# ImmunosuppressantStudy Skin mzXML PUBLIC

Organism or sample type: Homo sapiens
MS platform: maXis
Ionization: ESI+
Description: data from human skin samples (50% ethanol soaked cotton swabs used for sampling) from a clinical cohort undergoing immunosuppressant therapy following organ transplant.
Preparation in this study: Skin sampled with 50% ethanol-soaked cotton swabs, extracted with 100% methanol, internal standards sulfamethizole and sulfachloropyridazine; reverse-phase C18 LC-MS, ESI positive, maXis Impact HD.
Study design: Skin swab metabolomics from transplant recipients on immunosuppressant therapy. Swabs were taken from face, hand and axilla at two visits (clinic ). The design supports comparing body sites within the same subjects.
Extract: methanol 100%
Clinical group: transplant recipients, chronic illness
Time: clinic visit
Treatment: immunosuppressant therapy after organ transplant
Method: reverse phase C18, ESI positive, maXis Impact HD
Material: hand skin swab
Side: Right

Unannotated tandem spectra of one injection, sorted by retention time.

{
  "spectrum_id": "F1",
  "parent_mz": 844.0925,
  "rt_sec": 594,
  "MZ": [844.093,841.912,841.578,842.246,842.575,173.154,283.264,115.113,496.829,214.156,467.307,467.814,231.195,496.334,554.873,243.176,438.286,554.370,583.897,371.240,737.497,174.156,233.175,380.245,525.355,185.134,525.852,563.377],
  "relInt": [100,38,25,23,16,7,4,4,3,3,3,3,3,3,3,3,3,2,2,2,2,2,2,2,2,2,2,2]
}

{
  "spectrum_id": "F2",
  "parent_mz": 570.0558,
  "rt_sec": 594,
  "MZ": [570.057,173.151,563.367,231.200,445.314,567.085,133.067,317.873,554.611,174.164,568.285,524.367,177.019,321.922,495.349,102.061,115.111],
  "relInt": [100,6,6,6,6,6,5,5,5,5,5,4,4,4,4,4,4]
}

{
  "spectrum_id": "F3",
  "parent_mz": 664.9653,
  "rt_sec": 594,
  "MZ": [467.309,380.249,526.357,389.253,447.292,525.351,496.827,662.507,641.435,496.332,563.376,554.871,525.858,621.418,583.389,554.368,641.941,381.251,505.342,583.899,661.493,409.771,448.299,438.285,495.824,408.257,487.326,331.210],
  "relInt": [100,76,68,62,62,55,55,55,51,51,51,49,46,45,44,43,43,42,41,41,39,38,38,33,31,31,30,29]
}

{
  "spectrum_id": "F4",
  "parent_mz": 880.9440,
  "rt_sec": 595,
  "MZ": [880.942,447.292,583.389,612.410,844.093,525.351,177.113,554.371,467.810,409.269,496.329,737.506,612.917,438.283,467.310,351.219,380.244,795.542,115.076,621.415,679.457,117.091,699.983,496.832,670.461,844.588,853.586,438.794],
  "relInt": [100,31,26,23,23,22,20,19,19,18,17,16,16,15,15,13,13,13,13,13,12,12,12,12,12,12,12,11]
}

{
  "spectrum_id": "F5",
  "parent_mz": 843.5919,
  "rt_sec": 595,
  "MZ": [843.591,841.913,841.581,173.154,496.329,525.353,554.371,438.289,409.266,467.814,467.307,371.242,554.871,795.546,429.281,525.854,283.263,496.830,737.503,641.436,117.091,670.956,409.771,526.352,612.412,438.795,583.394,185.135],
  "relInt": [100,43,30,8,7,7,6,5,5,4,4,4,4,3,3,3,3,3,3,3,3,3,3,3,3,3,2,2]
}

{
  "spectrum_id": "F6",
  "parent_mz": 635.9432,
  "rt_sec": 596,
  "MZ": [525.348,438.289,496.334,409.277,554.371,555.378,447.289,621.422,622.426,380.248,612.410,612.913,445.275,497.339,506.343,583.891,233.173,505.340,313.199,554.873,583.385,347.222,438.781,467.815,390.255,226.949,467.316,175.136],
  "relInt": [100,49,41,40,39,38,33,32,32,31,31,30,26,26,26,26,25,25,25,25,25,24,24,24,24,23,22,21]
}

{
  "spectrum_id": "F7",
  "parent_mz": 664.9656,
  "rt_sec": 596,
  "MZ": [525.355,467.312,447.292,612.414,621.419,554.369,380.249,371.243,641.444,389.249,409.264,438.286,612.903,331.211,496.831,553.358,505.331,380.745,313.200,641.935,525.856,622.421,255.152,342.224,497.326,493.329,466.306,556.383],
  "relInt": [100,94,72,69,66,62,59,56,54,49,49,49,47,43,42,42,40,37,36,36,36,35,34,34,34,33,32,32]
}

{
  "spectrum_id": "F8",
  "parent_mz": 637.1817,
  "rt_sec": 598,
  "MZ": [226.951,158.963,637.180,90.976,622.425,362.930,525.343,409.264,227.954,467.301,621.417,583.897,454.986,455.309,447.290,563.376,583.388,474.297,233.175,430.331,230.984,381.240,192.150,226.988,397.285,433.124,554.375,570.722],
  "relInt": [100,30,29,26,12,11,10,10,9,9,8,8,8,7,7,7,7,7,6,6,6,6,6,6,6,6,6,6]
}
